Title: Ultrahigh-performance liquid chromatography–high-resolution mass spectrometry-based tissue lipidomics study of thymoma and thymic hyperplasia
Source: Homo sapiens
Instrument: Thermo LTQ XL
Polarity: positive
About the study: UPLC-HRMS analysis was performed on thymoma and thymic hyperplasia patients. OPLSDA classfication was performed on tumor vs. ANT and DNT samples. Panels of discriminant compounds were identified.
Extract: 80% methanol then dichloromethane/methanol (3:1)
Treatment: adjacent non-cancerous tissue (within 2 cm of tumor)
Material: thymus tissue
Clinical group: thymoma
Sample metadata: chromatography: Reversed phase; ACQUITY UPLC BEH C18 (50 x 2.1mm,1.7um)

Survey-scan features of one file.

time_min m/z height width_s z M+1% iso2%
6.44 782.535 6.7e4 18 - - -
6.44 768.591 2.4e4 19 1 44 -
6.44 808.623 2.1e4 8 1 47 -
6.44 384.360 1.0e4 27 - - -
6.44 782.395 9.1e3 14 3 95 -
6.44 809.549 7.9e3 9 - - -
6.44 808.651 6.0e3 12 - - -
6.46 782.469 2.3e4 16 1 45 -
6.46 830.565 1.1e4 11 1 56 -
6.46 898.536 1.0e4 18 1 73 -
6.46 762.046 9.6e3 17 - - -
6.46 783.706 5.9e3 13 - - -
6.48 782.671 1.9e4 18 1 53 -
6.48 703.632 1.8e4 13 - - -
6.48 661.528 1.0e4 14 - - -
6.48 782.381 9.2e3 15 2 66 -
6.48 768.692 8.0e3 8 - - -
6.48 782.350 7.8e3 5 - - -
6.48 744.518 7.3e3 15 - - -
6.48 425.454 5.9e3 18 - - -
6.49 782.596 6.3e4 12 - - -
6.49 782.485 2.6e4 16 1 58 -
6.49 509.503 2.5e4 9 1 32 -
6.49 198.272 2.3e4 5 - - -
6.49 783.671 9.2e3 16 - - -
6.49 457.436 8.9e3 11 - - -
6.49 782.258 7.2e3 11 2 90 -
6.49 681.484 6.9e3 10 - - -
6.49 732.615 6.8e3 6 - - -
6.49 1166.914 6.1e3 4 - - -
6.51 703.608 3.4e4 8 - - -
6.51 782.454 1.4e4 18 - - -
6.51 809.616 1.1e4 12 - - -
6.51 554.562 7.8e3 11 - - -
6.51 802.043 7.6e3 5 - - -
6.51 708.511 7.5e3 22 - - -
6.51 356.316 6.8e3 18 - - -
6.51 572.442 5.9e3 13 - - -
6.52 783.541 2.9e4 6 - - -
6.52 808.549 1.6e4 14 - - -
6.52 732.580 1.1e4 6 - - -
6.52 808.533 7.6e3 19 - - -
6.54 703.528 1.3e4 10 - - -
6.55 782.485 1.5e4 4 - - -
6.55 606.510 6.7e3 8 - - -
6.55 338.334 6.4e3 6 - - -
6.57 728.560 8.7e3 18 - - -
6.57 808.668 6.4e3 6 - - -
6.58 783.596 1.9e4 9 - - -
6.58 759.857 6.5e3 6 - - -
6.60 784.600 3.2e4 5 - - -
6.60 198.269 3.0e4 6 - - -
6.60 758.929 1.2e4 4 3 70 -
6.60 758.176 9.8e3 5 - - -
6.60 189.097 6.0e3 12 - - -
6.60 315.486 5.9e3 13 - - -
6.61 758.659 6.3e4 22 - - -
6.61 758.487 5.0e4 5 1 71 24
6.61 758.806 1.8e4 22 - - -
6.61 875.539 1.7e4 18 - - -
6.61 762.594 1.7e4 5 - - -
6.61 759.096 1.3e4 13 3 126 -
6.61 782.521 1.3e4 8 - - -
6.61 759.036 1.1e4 8 - - -
6.61 758.952 9.8e3 5 - - -
6.61 759.208 9.7e3 8 - - -
6.61 743.556 9.7e3 9 - - -
6.61 758.142 8.1e3 5 - - -
6.61 760.332 6.0e3 6 - - -
6.63 698.512 7.0e4 18 1 38 -
6.63 758.273 2.5e4 18 1 43 -
6.63 758.877 2.4e4 16 2 60 -
6.63 758.369 2.3e4 22 3 203 -
6.63 758.262 2.0e4 6 2 150 -
6.63 761.004 1.9e4 14 - - -
6.63 816.589 1.9e4 15 - - -
6.63 703.545 1.5e4 4 - - -
6.63 758.958 1.4e4 4 - - -
6.63 758.182 1.3e4 20 - - -
6.63 793.549 1.3e4 22 2 80 -
6.63 758.927 1.3e4 18 2 130 -
6.63 760.699 1.3e4 17 - - -
6.63 1156.824 1.2e4 13 - - -
6.63 758.117 9.4e3 16 - - -
6.63 760.870 9.2e3 4 - - -
6.63 759.064 8.9e3 8 3 189 -
6.63 790.043 8.2e3 9 - - -
6.63 757.982 8.2e3 12 - - -
6.63 761.261 6.8e3 7 - - -
6.63 168.684 6.2e3 13 - - -
6.64 762.578 5.7e4 22 - - -
6.64 759.621 5.7e4 21 1 30 20
6.64 759.476 3.0e4 16 1 40 -
6.64 168.462 2.7e4 6 - - -
6.64 189.770 2.7e4 18 - - -
6.64 758.868 2.7e4 19 2 53 -
6.64 200.137 2.7e4 4 - - -
6.64 168.574 2.4e4 6 - - -
6.64 189.896 2.4e4 28 - - -
6.64 758.286 2.3e4 22 1 51 -
6.64 800.532 1.7e4 29 - - -
6.64 758.215 1.4e4 13 - - -
6.64 758.981 1.4e4 27 3 98 -
6.64 1142.913 1.3e4 25 - - -
6.64 752.543 1.2e4 18 - - -
6.64 338.331 1.2e4 21 - - -
6.64 760.061 1.1e4 7 - - -
6.64 764.675 1.1e4 21 - - -
6.64 761.305 9.9e3 18 - - -
6.64 793.075 8.7e3 20 - - -
6.64 827.547 7.6e3 18 - - -
6.64 779.047 7.4e3 4 - - -
6.64 283.645 6.9e3 14 - - -
6.64 283.839 6.6e3 41 - - -
6.64 764.315 6.1e3 4 - - -
6.66 189.645 5.1e4 26 2 19 -
6.66 777.541 3.2e4 13 2 86 -
6.66 874.537 3.0e4 18 - - -
6.66 769.558 2.5e4 13 2 91 -
6.66 758.310 2.0e4 6 1 67 -
6.66 758.831 1.8e4 8 2 65 -
6.66 846.541 1.7e4 12 - - -
6.66 757.574 1.6e4 19 - - -
6.66 759.014 1.5e4 14 - - -
6.66 1148.839 1.4e4 13 - - -
6.66 758.909 1.4e4 18 - - -
6.66 759.193 1.3e4 13 - - -
6.66 759.842 1.3e4 14 - - -
6.66 1159.337 1.1e4 14 - - -
6.66 756.559 1.1e4 7 - - -
6.66 122.125 1.0e4 33 - - -
6.66 760.715 8.7e3 9 - - -
6.66 757.664 6.3e3 5 - - -
6.67 759.673 4.4e4 12 1 24 -
6.67 758.693 4.2e4 20 1 50 25
6.67 758.719 3.1e4 7 - - -
6.67 842.520 2.2e4 17 1 43 -
6.67 758.251 2.0e4 15 - - -
6.67 759.735 1.7e4 20 - - -
6.67 758.897 1.6e4 18 3 82 -
6.67 1197.821 1.5e4 14 - - -
6.67 758.918 1.4e4 13 - - -
6.67 758.991 1.2e4 13 - - -
6.67 759.158 1.1e4 14 1 60 -
6.67 759.118 1.1e4 11 - - -
6.67 759.053 1.1e4 18 1 59 -
6.67 758.055 9.9e3 5 - - -
6.67 1173.838 8.7e3 4 - - -
6.67 758.014 8.5e3 4 - - -
6.67 759.900 8.4e3 7 - - -
6.67 1156.335 7.9e3 7 1 112 -
6.67 789.543 7.8e3 7 - - -
6.69 758.653 6.6e4 11 - - -
6.69 796.523 4.6e4 22 1 48 -
6.69 760.613 3.8e4 23 1 31 -
6.69 758.399 3.6e4 16 3 100 -
6.69 758.746 3.4e4 14 1 52 30
6.69 760.543 3.3e4 15 - - -
6.69 758.771 2.2e4 22 1 61 -
6.69 758.851 2.0e4 10 2 78 -
6.69 398.762 2.0e4 12 2 52 -
6.69 758.794 1.9e4 18 1 63 -
6.69 758.946 1.5e4 13 3 74 -
6.69 760.929 1.3e4 7 - - -
6.69 758.223 1.3e4 16 - - -
6.69 758.105 1.2e4 13 1 75 -
6.69 760.897 1.1e4 9 - - -
6.69 1149.345 9.5e3 5 - - -
6.69 227.164 8.2e3 13 - - -
6.69 700.518 7.0e3 10 - - -
6.70 758.457 4.5e4 23 - - -
6.70 200.136 2.9e4 11 - - -
6.70 758.337 1.9e4 19 2 118 -
6.70 758.858 1.4e4 22 2 114 -
6.70 758.162 1.3e4 13 - - -
6.70 273.494 1.3e4 11 - - -
6.70 839.551 1.0e4 10 - - -
6.70 758.068 9.1e3 15 - - -
6.70 757.963 7.5e3 7 - - -
6.72 758.424 2.9e4 23 3 116 -
6.72 759.450 2.4e4 19 2 56 -
6.72 759.690 2.0e4 13 2 47 -
6.72 758.813 1.9e4 18 - - -
6.72 759.708 1.8e4 17 - - -
6.72 742.576 1.8e4 26 - - -
6.72 187.126 1.2e4 13 - - -
6.72 758.204 1.1e4 19 - - -
6.72 758.973 1.0e4 22 - - -
6.72 759.826 9.4e3 11 3 72 -
6.72 759.043 9.2e3 18 1 70 -
6.72 1185.336 8.9e3 6 - - -
6.72 758.081 6.3e3 11 - - -
6.73 700.573 5.4e4 19 1 41 -
6.73 758.411 3.8e4 13 3 85 -
6.73 759.681 2.3e4 23 - - -
6.73 820.583 2.0e4 22 1 53 -
6.73 758.316 1.8e4 14 2 93 -
6.73 758.236 1.7e4 13 - - -
6.73 1198.322 1.6e4 10 - - -
6.73 758.171 1.5e4 17 - - -
